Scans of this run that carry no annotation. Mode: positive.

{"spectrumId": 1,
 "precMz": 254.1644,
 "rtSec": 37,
 "peaks": {"98.0600": 4,"125.0730": 10,"167.1194": 25,"168.1170": 7,"194.1313": 6,"195.1129": 100,"196.1161": 19,"254.1629": 8}}

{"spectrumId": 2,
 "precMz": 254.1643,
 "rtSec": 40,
 "peaks": {"97.0726": 4,"98.0592": 9,"125.0746": 10,"154.0756": 6,"167.1167": 22,"168.1217": 7,"194.1264": 10,"195.1151": 100,"196.1159": 16,"254.1612": 5}}

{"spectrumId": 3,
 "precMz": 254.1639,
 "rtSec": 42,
 "peaks": {"98.0608": 14,"122.0957": 5,"125.0718": 13,"150.0911": 6,"167.1186": 18,"194.1271": 5,"195.1136": 100,"196.1133": 13}}

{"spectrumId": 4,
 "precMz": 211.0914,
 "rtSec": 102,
 "peaks": {"83.0555": 6,"95.0485": 5,"97.0663": 7,"110.0722": 10,"111.0776": 5,"156.0762": 16,"162.1118": 7,"168.0651": 75,"169.0748": 16,"174.9941": 6,"181.0685": 8,"182.0969": 5,"183.0891": 32,"183.1610": 6,"192.0786": 4,"196.0654": 33,"197.0664": 8,"211.0878": 100}}

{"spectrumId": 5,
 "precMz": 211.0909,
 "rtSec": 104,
 "peaks": {"70.0668": 8,"79.0390": 7,"110.0675": 7,"138.1242": 8,"142.0546": 12,"150.0654": 8,"155.9548": 6,"158.0072": 8,"168.0676": 100,"169.0721": 20,"174.9855": 7,"181.0796": 8,"182.0836": 17,"183.0913": 49,"184.0978": 10,"196.0620": 59,"197.0634": 16,"211.0884": 85}}

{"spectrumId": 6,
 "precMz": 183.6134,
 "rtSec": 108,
 "peaks": {"69.0500": 7,"70.0642": 6,"82.0535": 5,"83.0596": 27,"84.0662": 6,"86.0935": 12,"87.1000": 7,"93.0457": 18,"95.0671": 6,"110.0717": 100,"111.0740": 9,"138.0718": 6,"139.0847": 5,"172.0887": 6,"178.1362": 8,"182.0882": 5}}

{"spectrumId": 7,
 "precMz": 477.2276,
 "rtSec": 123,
 "peaks": {"70.0669": 6,"150.0575": 24,"151.0631": 22,"157.0981": 26,"168.0621": 10,"185.0893": 7,"214.0550": 22,"217.1241": 10,"229.1564": 100,"230.1656": 9,"237.1247": 20,"238.1306": 6,"247.1132": 6,"249.0930": 16,"267.1277": 8,"281.0816": 7,"378.1308": 34,"379.1266": 12}}

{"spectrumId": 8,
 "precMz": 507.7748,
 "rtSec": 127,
 "peaks": {"180.1156": 28,"183.1544": 16,"191.0825": 17,"207.0964": 16,"209.0887": 19,"213.1268": 32,"217.1161": 100,"218.1207": 19,"235.1226": 35,"237.1242": 19,"266.1289": 20,"295.1567": 15,"300.1519": 15,"314.1722": 31,"315.1773": 19,"339.2039": 16,"346.1501": 24,"474.2110": 29}}

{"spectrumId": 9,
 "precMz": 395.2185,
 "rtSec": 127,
 "peaks": {"70.0632": 46,"110.0715": 100,"120.0820": 24,"155.0940": 90,"168.1016": 24,"199.1071": 33,"203.0982": 16,"217.1198": 30,"220.1177": 17,"225.1304": 19,"245.1193": 16,"248.1127": 24,"249.1029": 40,"266.1266": 73,"267.1193": 19,"328.1478": 30,"345.1654": 30,"363.1737": 17}}

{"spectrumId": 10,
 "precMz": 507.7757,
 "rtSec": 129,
 "peaks": {"110.0732": 25,"155.0932": 14,"181.1015": 21,"191.0826": 21,"209.0946": 19,"213.1236": 14,"217.1178": 100,"218.1228": 15,"235.1185": 40,"266.1261": 39,"314.1721": 66,"328.1772": 14,"345.1704": 28,"346.1543": 19,"363.1826": 30,"473.2246": 15,"474.2064": 41,"475.2034": 14}}

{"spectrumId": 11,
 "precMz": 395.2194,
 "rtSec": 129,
 "peaks": {"70.0617": 15,"110.0722": 100,"155.0926": 70,"166.0557": 10,"176.0822": 24,"181.0947": 9,"183.1476": 19,"199.1086": 12,"208.1139": 14,"217.1171": 39,"248.1164": 10,"249.1022": 37,"266.1267": 85,"267.1274": 13,"314.1731": 16,"328.1362": 10,"345.1676": 15,"363.1831": 14}}

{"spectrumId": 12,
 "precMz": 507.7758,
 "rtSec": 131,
 "peaks": {"110.0716": 31,"155.0934": 17,"191.0830": 29,"208.1146": 20,"209.0951": 14,"217.1191": 100,"235.1169": 15,"237.1242": 15,"246.1248": 18,"249.1024": 14,"266.1253": 41,"314.1716": 68,"328.1756": 17,"345.1640": 32,"346.1527": 31,"363.1794": 34,"473.2236": 13,"474.2092": 39}}

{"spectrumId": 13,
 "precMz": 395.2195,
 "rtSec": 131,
 "peaks": {"70.0643": 15,"110.0720": 85,"155.0933": 65,"168.0962": 13,"181.1024": 20,"209.0935": 15,"210.1230": 13,"217.1194": 58,"229.1461": 18,"245.1311": 15,"248.1134": 18,"249.0995": 23,"266.1276": 100,"314.1623": 13,"322.1734": 16,"339.2082": 22,"345.1625": 19,"363.1823": 16}}

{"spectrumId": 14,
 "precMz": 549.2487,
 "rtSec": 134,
 "peaks": {"84.0445": 16,"110.0724": 11,"129.0640": 9,"147.0849": 8,"183.1404": 11,"209.0978": 9,"211.1422": 19,"213.0894": 14,"229.1552": 58,"241.0832": 23,"243.1016": 9,"244.1295": 100,"285.0868": 7,"322.1379": 8,"323.1340": 12,"355.1190": 11,"377.1971": 7,"547.2439": 10}}

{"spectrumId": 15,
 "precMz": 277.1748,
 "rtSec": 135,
 "peaks": {"70.0647": 55,"84.0452": 46,"86.0965": 23,"98.0604": 37,"115.0835": 20,"130.0483": 41,"137.0733": 12,"147.0791": 33,"148.0787": 10,"153.1373": 11,"169.1364": 25,"183.1511": 100,"184.1523": 12,"197.1321": 21,"211.1426": 83,"212.1464": 23,"227.1042": 36,"244.1307": 29}}

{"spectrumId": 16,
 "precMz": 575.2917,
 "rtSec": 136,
 "peaks": {"213.1204": 19,"216.0995": 19,"217.1293": 71,"223.1552": 25,"226.1190": 49,"244.1306": 26,"245.1297": 65,"304.2017": 17,"331.1585": 89,"332.1945": 19,"350.2105": 34,"351.2124": 18,"428.2157": 100,"429.2173": 21,"447.2594": 40,"448.2621": 21,"462.2483": 17,"530.2930": 21}}

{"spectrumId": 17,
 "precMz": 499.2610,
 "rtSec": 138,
 "peaks": {"70.0632": 23,"110.0725": 34,"167.1171": 14,"181.0924": 32,"217.1196": 100,"218.1198": 32,"266.1227": 25,"296.1618": 16,"302.1557": 16,"314.1746": 49,"315.1823": 13,"318.1607": 15,"346.1542": 40,"363.1773": 35,"364.1740": 15,"446.2103": 26,"474.2114": 57,"475.2091": 30}}

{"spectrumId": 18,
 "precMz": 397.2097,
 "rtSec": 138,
 "peaks": {"110.0702": 21,"143.1144": 17,"176.0755": 7,"194.0719": 8,"197.1743": 6,"215.0826": 6,"217.1128": 20,"225.1498": 6,"229.1561": 100,"230.1411": 6,"244.7843": 7,"250.1084": 6,"253.0910": 8,"266.1277": 22,"298.1047": 6,"299.1845": 7,"365.1877": 8,"370.1866": 8}}

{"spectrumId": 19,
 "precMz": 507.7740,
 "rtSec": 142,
 "peaks": {"120.0874": 19,"181.0994": 21,"183.1483": 21,"208.1088": 21,"209.0828": 19,"213.1258": 31,"217.1172": 100,"233.1018": 16,"237.1167": 21,"266.1285": 43,"267.1323": 16,"314.1754": 54,"328.1743": 18,"345.1696": 30,"363.1771": 32,"474.2156": 16,"491.2294": 17,"492.2188": 16}}

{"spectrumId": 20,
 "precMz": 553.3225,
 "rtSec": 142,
 "peaks": {"70.0635": 12,"136.0770": 11,"183.1478": 36,"184.1151": 10,"197.1338": 12,"211.1420": 36,"212.1093": 11,"213.1027": 22,"229.1553": 75,"230.1136": 100,"231.1109": 10,"244.1289": 76,"245.1180": 77,"267.1348": 15,"283.1437": 14,"343.1949": 19,"440.2572": 10,"441.2323": 10}}

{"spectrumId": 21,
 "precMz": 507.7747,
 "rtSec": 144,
 "peaks": {"110.0758": 16,"155.0917": 15,"167.1198": 14,"191.0847": 27,"213.1319": 16,"217.1199": 77,"235.1212": 15,"246.1239": 24,"266.1303": 31,"286.1487": 14,"314.1723": 100,"328.1688": 29,"328.6922": 22,"345.1693": 18,"346.1562": 20,"347.1546": 17,"363.1760": 32,"491.2253": 17}}

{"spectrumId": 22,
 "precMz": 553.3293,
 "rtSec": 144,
 "peaks": {"133.0629": 14,"136.0775": 16,"183.1469": 44,"211.1451": 19,"212.1027": 47,"217.1474": 21,"229.1536": 100,"230.1167": 65,"244.1334": 79,"245.1176": 56,"246.1124": 16,"264.1275": 14,"309.1463": 31,"325.1787": 19,"326.1863": 19,"343.2085": 23,"440.2460": 27,"553.3282": 16}}

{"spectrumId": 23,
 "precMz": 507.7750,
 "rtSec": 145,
 "peaks": {"70.0670": 28,"110.0703": 30,"116.0703": 19,"155.0905": 30,"181.0986": 28,"191.0789": 25,"208.1093": 21,"217.1198": 100,"266.1275": 57,"300.1440": 17,"314.1711": 79,"328.1729": 21,"345.1710": 38,"346.1523": 37,"363.1791": 23,"473.2220": 22,"474.2117": 44,"491.2306": 24}}

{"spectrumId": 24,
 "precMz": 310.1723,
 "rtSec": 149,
 "peaks": {"70.0642": 18,"84.0807": 13,"98.0602": 13,"104.0536": 14,"115.0834": 6,"120.0819": 12,"125.0648": 6,"129.1018": 17,"130.0876": 12,"147.1144": 58,"217.1352": 37,"218.1464": 6,"226.1570": 15,"227.1397": 8,"244.1683": 100,"245.1657": 17,"300.1700": 11,"301.1747": 7}}

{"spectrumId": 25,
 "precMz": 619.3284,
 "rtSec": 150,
 "peaks": {"104.0580": 9,"120.0802": 9,"129.1056": 9,"201.1019": 24,"202.1183": 7,"217.1375": 23,"226.1561": 18,"229.1026": 13,"230.1560": 10,"244.1670": 100,"245.1416": 17,"341.1805": 9,"358.1583": 27,"376.1765": 31,"391.2350": 7,"488.2854": 17,"553.3359": 9,"619.3292": 27}}

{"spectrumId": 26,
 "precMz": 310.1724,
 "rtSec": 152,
 "peaks": {"70.0638": 34,"84.0797": 37,"104.0510": 19,"120.0796": 46,"129.1018": 20,"130.0882": 16,"147.1139": 52,"148.1168": 5,"209.1276": 8,"217.1339": 43,"218.1322": 10,"219.1361": 5,"226.1563": 20,"227.1522": 7,"244.1669": 100,"245.1701": 16,"300.1746": 19,"301.1711": 5}}

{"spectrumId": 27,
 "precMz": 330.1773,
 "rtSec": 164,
 "peaks": {"70.0637": 48,"72.0808": 22,"84.0438": 30,"103.0526": 14,"120.0816": 39,"137.0719": 26,"141.1042": 34,"142.1004": 21,"169.0971": 66,"199.1143": 24,"217.1329": 100,"225.1184": 13,"229.1189": 23,"245.1289": 32,"246.1287": 15,"270.1575": 43,"298.1547": 70,"299.1571": 28}}

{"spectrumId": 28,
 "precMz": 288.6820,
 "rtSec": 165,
 "peaks": {"70.0669": 17,"71.0682": 10,"84.0811": 10,"95.0610": 8,"110.0709": 100,"116.0703": 15,"117.0749": 8,"130.0725": 9,"136.0869": 17,"150.0656": 8,"178.1338": 20,"199.0760": 8,"222.0709": 8,"223.1572": 49,"224.1464": 18,"238.0791": 8,"251.1424": 11,"272.0612": 9}}

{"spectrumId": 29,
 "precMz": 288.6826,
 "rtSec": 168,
 "peaks": {"70.0670": 6,"83.0578": 5,"86.0969": 13,"95.0615": 9,"110.0708": 100,"116.0712": 9,"138.0663": 5,"155.0884": 5,"178.1329": 50,"179.1383": 5,"181.1004": 6,"188.1238": 4,"202.1090": 5,"206.1306": 9,"211.1314": 4,"223.1574": 64,"224.1539": 7,"251.1521": 28}}

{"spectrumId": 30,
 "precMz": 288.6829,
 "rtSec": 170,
 "peaks": {"70.0651": 10,"110.0718": 100,"111.0750": 5,"116.0721": 10,"178.1343": 55,"206.1278": 7,"223.1561": 50,"224.1575": 5,"234.1258": 6,"251.1473": 18}}

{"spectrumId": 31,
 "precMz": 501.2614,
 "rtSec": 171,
 "peaks": {"136.0765": 21,"155.0816": 65,"183.1490": 39,"184.0798": 34,"204.1359": 14,"213.0850": 37,"217.1359": 16,"229.0974": 42,"230.1140": 100,"231.1222": 21,"252.1363": 31,"253.1332": 11,"261.1243": 27,"268.1742": 14,"318.1441": 11,"337.2260": 24,"400.2025": 11,"408.1921": 11}}

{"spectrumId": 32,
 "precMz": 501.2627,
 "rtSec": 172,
 "peaks": {"70.0638": 20,"136.0769": 16,"155.0813": 53,"183.1502": 23,"204.1365": 9,"213.0887": 15,"217.1323": 26,"230.1139": 100,"231.1156": 8,"233.1276": 16,"245.1274": 9,"261.1242": 22,"301.1928": 12,"329.1898": 9,"337.2208": 37,"338.2227": 8,"365.2185": 11,"408.1912": 8}}

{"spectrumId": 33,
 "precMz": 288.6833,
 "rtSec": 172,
 "peaks": {"70.0622": 14,"83.0599": 4,"110.0722": 100,"116.0713": 15,"172.0721": 5,"178.1334": 54,"206.1263": 10,"223.1541": 60,"233.1382": 5,"251.1503": 10}}

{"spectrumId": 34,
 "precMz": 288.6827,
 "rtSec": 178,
 "peaks": {"70.0664": 22,"83.0614": 9,"86.0993": 9,"95.0620": 8,"110.0728": 100,"111.0728": 12,"116.0697": 30,"145.0529": 5,"151.1215": 5,"155.0930": 5,"178.1358": 42,"179.1329": 8,"181.1114": 8,"206.0920": 8,"211.1427": 6,"223.1530": 53,"224.1574": 19,"251.1515": 7}}

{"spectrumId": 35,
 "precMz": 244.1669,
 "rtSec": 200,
 "peaks": {"116.0085": 7,"130.0726": 6,"131.0705": 8,"136.0796": 7,"150.0658": 7,"156.0428": 7,"159.0682": 46,"160.0703": 14,"162.0575": 8,"172.0743": 16,"173.0751": 20,"180.0731": 8,"184.0724": 10,"198.0882": 8,"200.0668": 7,"237.0282": 9,"242.1685": 7,"244.1684": 100}}

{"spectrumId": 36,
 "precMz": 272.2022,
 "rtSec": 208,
 "peaks": {"159.0698": 45,"168.0821": 11,"168.9260": 12,"169.0835": 10,"172.0808": 22,"175.0651": 9,"184.0727": 40,"185.0857": 37,"186.0576": 10,"191.9461": 15,"201.0773": 8,"210.0880": 11,"211.1426": 9,"212.1348": 9,"238.2165": 8,"255.1530": 10,"270.1886": 58,"272.2035": 100}}

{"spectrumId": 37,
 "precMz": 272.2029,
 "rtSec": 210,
 "peaks": {"120.0452": 8,"144.0418": 8,"147.0666": 6,"158.0662": 7,"159.0682": 22,"160.0780": 13,"162.0550": 7,"172.0744": 14,"174.0553": 6,"175.0675": 10,"184.0754": 28,"185.0792": 12,"186.0963": 6,"198.0878": 14,"211.0130": 7,"213.2131": 6,"270.1846": 31,"272.2057": 100}}

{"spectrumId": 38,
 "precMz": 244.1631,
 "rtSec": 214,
 "peaks": {"131.0703": 8,"145.0561": 7,"146.0619": 8,"154.0787": 15,"158.0637": 13,"159.0693": 100,"168.0822": 9,"172.0768": 27,"173.0796": 11,"174.0889": 11,"175.0611": 11,"177.0661": 7,"184.0763": 33,"185.0856": 44,"187.0590": 7,"211.0872": 10,"212.1044": 8,"242.1549": 9}}

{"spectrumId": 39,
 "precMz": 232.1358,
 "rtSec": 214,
 "peaks": {"93.0581": 7,"133.0553": 5,"146.0603": 17,"147.0744": 6,"148.0733": 8,"154.9616": 9,"159.0749": 22,"175.0648": 91,"176.0632": 14,"186.0491": 11,"190.0875": 7,"212.0754": 12,"230.1566": 21,"232.1368": 100}}

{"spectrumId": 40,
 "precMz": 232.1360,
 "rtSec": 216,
 "peaks": {"130.8806": 8,"133.0480": 6,"146.0596": 13,"147.0648": 26,"148.0796": 7,"162.0552": 9,"175.0672": 46,"176.0626": 6,"177.0694": 8,"186.0843": 5,"189.0725": 5,"200.0755": 5,"230.1512": 15,"232.1367": 100}}

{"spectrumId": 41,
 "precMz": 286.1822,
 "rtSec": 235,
 "peaks": {"146.0643": 13,"158.0615": 18,"159.0657": 40,"162.0584": 20,"172.0752": 13,"174.0598": 10,"175.0609": 58,"183.0681": 20,"184.0739": 26,"185.0796": 26,"186.0883": 36,"188.0736": 29,"198.0926": 38,"199.0939": 13,"241.1480": 13,"269.1676": 10,"270.1830": 17,"286.1788": 100}}

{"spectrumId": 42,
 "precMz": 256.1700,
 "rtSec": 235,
 "peaks": {"144.0474": 9,"146.0626": 9,"147.0688": 8,"156.0774": 7,"158.0609": 22,"159.0698": 36,"162.0559": 22,"171.0740": 10,"172.0763": 21,"175.0654": 19,"183.0701": 31,"184.0752": 52,"185.0893": 13,"186.0595": 27,"188.0719": 11,"198.0927": 100,"212.1048": 16,"226.1265": 8}}

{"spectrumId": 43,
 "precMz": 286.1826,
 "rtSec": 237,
 "peaks": {"158.0619": 22,"159.0668": 50,"162.0570": 28,"172.0765": 15,"174.0628": 11,"175.0668": 16,"176.0722": 9,"184.0747": 29,"186.0911": 22,"198.0932": 31,"199.0937": 9,"200.0879": 13,"210.0882": 12,"226.1210": 14,"240.1396": 22,"268.1766": 16,"270.1904": 11,"286.1797": 100}}

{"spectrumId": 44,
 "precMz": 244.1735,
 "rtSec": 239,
 "peaks": {"130.0658": 3,"158.0604": 2,"159.0690": 47,"160.0716": 7,"172.0760": 15,"244.1718": 100}}

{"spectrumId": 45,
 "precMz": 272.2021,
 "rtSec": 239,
 "peaks": {"158.0634": 4,"159.0688": 57,"160.0699": 6,"162.0582": 3,"168.0873": 5,"172.0757": 21,"173.0818": 4,"175.0652": 4,"183.0650": 3,"184.0761": 32,"185.0819": 16,"186.0909": 5,"188.0715": 6,"198.0878": 2,"270.1849": 58,"272.2006": 100}}

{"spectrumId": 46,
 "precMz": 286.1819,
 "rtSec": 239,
 "peaks": {"130.0698": 12,"147.0666": 17,"158.0613": 29,"159.0706": 51,"160.0661": 20,"162.0524": 12,"172.0750": 31,"173.0825": 18,"175.0659": 25,"183.0679": 15,"184.0742": 36,"186.0626": 29,"188.0741": 19,"198.0902": 59,"212.1095": 15,"240.1450": 14,"284.2036": 18,"286.1785": 100}}

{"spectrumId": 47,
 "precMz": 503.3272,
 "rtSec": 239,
 "peaks": {"111.1247": 5,"135.1219": 4,"159.0691": 10,"171.1369": 10,"214.1262": 4,"244.1713": 100,"245.1742": 31,"246.1519": 5,"249.1209": 4,"258.1684": 4,"260.1671": 48,"261.1687": 22,"435.2134": 4,"456.1228": 4}}

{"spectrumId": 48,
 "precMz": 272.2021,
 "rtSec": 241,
 "peaks": {"158.0571": 4,"159.0692": 37,"160.0751": 4,"162.0581": 2,"168.0799": 5,"172.0743": 20,"173.0787": 5,"175.0571": 2,"184.0765": 21,"185.0847": 16,"186.0871": 7,"198.0903": 6,"199.0960": 3,"200.1014": 2,"270.1859": 34,"272.2012": 100}}

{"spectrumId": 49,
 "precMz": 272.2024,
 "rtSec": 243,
 "peaks": {"146.0636": 3,"156.0904": 3,"159.0684": 66,"160.0724": 9,"172.0746": 20,"173.0823": 9,"175.0638": 5,"184.0760": 27,"185.0830": 16,"186.0890": 8,"187.0958": 4,"198.0877": 10,"214.1238": 4,"270.1835": 47,"272.2014": 100}}

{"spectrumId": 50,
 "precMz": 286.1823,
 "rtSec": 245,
 "peaks": {"130.0579": 8,"146.0610": 11,"147.0667": 15,"158.0596": 16,"159.0684": 64,"162.0561": 16,"172.0795": 23,"175.0649": 28,"176.0686": 11,"183.0714": 7,"184.0767": 35,"185.0838": 8,"186.0813": 15,"196.0782": 8,"198.0929": 24,"202.0836": 6,"226.1268": 6,"286.1789": 100}}

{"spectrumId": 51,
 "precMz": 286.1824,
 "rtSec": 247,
 "peaks": {"147.0663": 12,"158.0618": 17,"159.0672": 90,"162.0531": 27,"171.0739": 9,"172.0749": 30,"174.0600": 12,"175.0615": 49,"176.0721": 9,"183.0679": 20,"184.0755": 53,"185.0823": 12,"186.0877": 40,"188.0737": 10,"198.0923": 44,"226.1198": 11,"268.1807": 10,"286.1795": 100}}

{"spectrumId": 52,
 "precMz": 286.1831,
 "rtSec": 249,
 "peaks": {"146.0575": 8,"158.0630": 20,"159.0688": 89,"162.0580": 20,"172.0778": 14,"175.0637": 38,"176.0720": 16,"183.0694": 21,"184.0766": 39,"185.0847": 19,"186.0855": 35,"188.0702": 17,"198.0921": 30,"199.0982": 13,"212.1049": 16,"240.1335": 11,"270.1891": 7,"286.1806": 100}}

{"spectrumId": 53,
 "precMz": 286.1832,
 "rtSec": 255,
 "peaks": {"130.0650": 11,"158.0594": 16,"159.0681": 69,"160.0745": 9,"162.0555": 34,"172.0751": 17,"174.0582": 8,"175.0630": 40,"176.0711": 8,"183.0673": 14,"184.0769": 41,"185.0808": 11,"186.0762": 8,"198.0905": 48,"212.1037": 10,"226.1232": 12,"240.1389": 11,"286.1822": 100}}

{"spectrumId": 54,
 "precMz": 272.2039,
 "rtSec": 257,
 "peaks": {"159.0687": 54,"160.0726": 5,"168.0820": 7,"172.0765": 20,"173.0818": 6,"184.0772": 32,"185.0815": 18,"186.0895": 8,"198.0924": 3,"270.1862": 47,"272.2028": 100}}

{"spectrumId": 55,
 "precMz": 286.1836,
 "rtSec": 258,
 "peaks": {"156.0794": 7,"158.0595": 11,"159.0683": 53,"160.0758": 8,"162.0566": 21,"172.0745": 18,"175.0618": 22,"176.0694": 6,"183.0688": 9,"184.0766": 36,"185.0821": 15,"186.0845": 14,"188.0727": 8,"198.0924": 36,"200.0966": 6,"212.1041": 6,"240.1358": 6,"286.1815": 100}}

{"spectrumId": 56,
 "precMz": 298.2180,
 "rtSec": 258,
 "peaks": {"115.0560": 12,"159.0685": 100,"160.0730": 9,"172.0760": 64,"173.0832": 38,"174.0654": 10,"183.0702": 10,"184.0755": 17,"185.0837": 16,"188.0715": 10,"198.0879": 27,"199.0744": 12,"200.1115": 11,"212.1070": 20,"214.1356": 10,"224.9964": 14,"279.9820": 9,"296.2030": 19}}

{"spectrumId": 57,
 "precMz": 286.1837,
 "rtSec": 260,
 "peaks": {"158.0609": 13,"159.0683": 58,"160.0718": 6,"162.0546": 22,"172.0775": 18,"175.0619": 23,"183.0682": 14,"184.0759": 34,"185.0828": 13,"186.0859": 21,"188.0746": 8,"198.0906": 44,"199.0961": 8,"202.0898": 6,"212.1088": 10,"226.1255": 9,"284.2030": 7,"286.1825": 100}}

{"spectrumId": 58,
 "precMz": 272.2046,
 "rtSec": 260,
 "peaks": {"130.0666": 2,"159.0686": 43,"160.0730": 10,"168.0803": 3,"172.0762": 21,"173.0795": 6,"175.0615": 3,"184.0766": 27,"185.0827": 20,"186.0909": 7,"198.0908": 3,"270.1866": 45,"272.2029": 100}}

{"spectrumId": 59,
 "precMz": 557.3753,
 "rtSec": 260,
 "peaks": {"159.0667": 8,"162.0551": 6,"184.0819": 13,"185.0785": 6,"267.1108": 7,"270.1837": 100,"271.2020": 7,"272.2025": 86,"273.2055": 32,"274.2013": 6,"284.1952": 18,"286.1866": 71,"287.1852": 24,"288.1981": 47,"289.1922": 7,"300.1960": 11,"329.2349": 6,"504.0822": 6}}

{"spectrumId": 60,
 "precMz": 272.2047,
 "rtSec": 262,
 "peaks": {"159.0696": 45,"160.0724": 7,"168.0834": 4,"172.0762": 19,"173.0816": 4,"184.0764": 27,"185.0827": 22,"186.0898": 8,"188.0724": 2,"198.0933": 3,"270.1859": 49,"272.2029": 100}}

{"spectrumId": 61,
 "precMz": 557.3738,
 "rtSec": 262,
 "peaks": {"140.1390": 6,"159.0182": 7,"162.0548": 6,"172.0969": 6,"186.0922": 6,"188.1412": 6,"206.1156": 6,"270.1875": 100,"271.1881": 18,"272.2026": 58,"273.2037": 23,"274.1862": 8,"280.1309": 7,"286.1826": 91,"287.1922": 8,"288.1950": 45,"297.2035": 6,"298.2192": 9}}

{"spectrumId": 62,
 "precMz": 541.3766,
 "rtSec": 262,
 "peaks": {"184.0804": 5,"185.0849": 5,"270.1868": 96,"271.1888": 24,"272.1990": 100,"273.2043": 12,"286.1821": 8,"395.4865": 5}}

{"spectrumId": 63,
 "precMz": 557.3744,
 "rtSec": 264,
 "peaks": {"146.0632": 5,"184.9548": 5,"185.0851": 5,"270.1860": 77,"271.1868": 14,"272.2020": 59,"273.2023": 13,"284.2002": 7,"285.3073": 5,"286.1812": 100,"287.1901": 6,"288.1964": 56,"289.1918": 7,"296.1973": 5,"298.2195": 5,"388.9853": 5}}

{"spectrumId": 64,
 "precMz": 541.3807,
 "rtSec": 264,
 "peaks": {"270.1848": 100,"271.1907": 17,"272.2009": 73,"273.2031": 13}}

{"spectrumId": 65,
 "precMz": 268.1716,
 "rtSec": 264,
 "peaks": {"159.0683": 37,"168.0809": 16,"172.0762": 19,"173.0795": 4,"184.0769": 100,"185.0834": 54,"186.0909": 16,"198.0904": 10}}

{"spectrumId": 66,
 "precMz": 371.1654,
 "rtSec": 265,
 "peaks": {"95.0919": 9,"122.0859": 7,"130.1594": 11,"268.2649": 100,"269.2680": 25,"270.1924": 5,"272.1986": 11,"345.2035": 9}}

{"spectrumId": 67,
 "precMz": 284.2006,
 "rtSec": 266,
 "peaks": {"146.0618": 20,"158.0588": 33,"159.0681": 84,"160.0744": 31,"162.0531": 23,"172.0774": 47,"174.0516": 27,"175.0652": 26,"183.0711": 33,"184.0757": 80,"185.0875": 25,"186.0539": 41,"188.0687": 19,"198.0926": 100,"199.1005": 21,"212.1096": 23,"240.1364": 21,"284.2036": 28}}

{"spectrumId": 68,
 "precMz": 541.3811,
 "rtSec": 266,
 "peaks": {"270.1858": 100,"271.1905": 26,"272.2005": 93,"273.2039": 14,"286.1779": 5}}

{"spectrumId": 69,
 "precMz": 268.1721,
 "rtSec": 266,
 "peaks": {"158.0618": 5,"159.0685": 51,"160.0745": 7,"168.0809": 13,"172.0761": 28,"173.0826": 4,"184.0768": 100,"185.0833": 54,"186.0910": 18,"198.0925": 16,"199.0968": 6}}

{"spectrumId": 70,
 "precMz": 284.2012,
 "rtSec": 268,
 "peaks": {"146.0592": 20,"158.0600": 33,"159.0681": 67,"160.0741": 24,"162.0559": 28,"172.0762": 29,"174.0550": 22,"175.0636": 27,"183.0676": 38,"184.0762": 88,"185.0845": 27,"186.0627": 33,"188.0705": 27,"198.0919": 100,"199.0963": 19,"212.1087": 16,"240.1377": 18,"284.1985": 21}}

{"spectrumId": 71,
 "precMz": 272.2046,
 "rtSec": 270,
 "peaks": {"158.0616": 2,"159.0685": 43,"160.0718": 7,"168.0808": 5,"172.0767": 17,"173.0834": 4,"175.0648": 4,"184.0769": 27,"185.0828": 18,"186.0892": 7,"198.0916": 3,"270.1869": 38,"272.2031": 100}}

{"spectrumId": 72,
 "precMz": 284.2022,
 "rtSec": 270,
 "peaks": {"158.0601": 26,"159.0686": 40,"160.0742": 13,"162.0568": 39,"172.0761": 30,"174.0572": 12,"175.0643": 25,"183.0685": 26,"184.0763": 81,"185.0838": 17,"186.0602": 22,"188.0683": 13,"198.0920": 100,"199.0948": 18,"212.1060": 31,"226.1227": 13,"240.1404": 18,"284.2015": 15}}

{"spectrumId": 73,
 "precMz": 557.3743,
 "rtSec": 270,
 "peaks": {"198.0902": 5,"270.1857": 100,"271.1913": 23,"272.2015": 88,"273.2074": 12,"284.2029": 7,"286.1800": 70,"287.1834": 21,"288.1940": 52,"289.2000": 8,"298.2132": 5}}

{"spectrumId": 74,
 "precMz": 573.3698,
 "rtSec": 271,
 "peaks": {"286.1804": 100,"287.1868": 14,"288.1943": 36,"289.2023": 6}}

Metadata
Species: Pseudomonas aeruginosa
Instrument: microTOF LC
Extract: ethyl acetate/methanol
Genotype: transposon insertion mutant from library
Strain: PA14
Study: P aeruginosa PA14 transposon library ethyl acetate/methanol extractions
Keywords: proteomics
MassIVE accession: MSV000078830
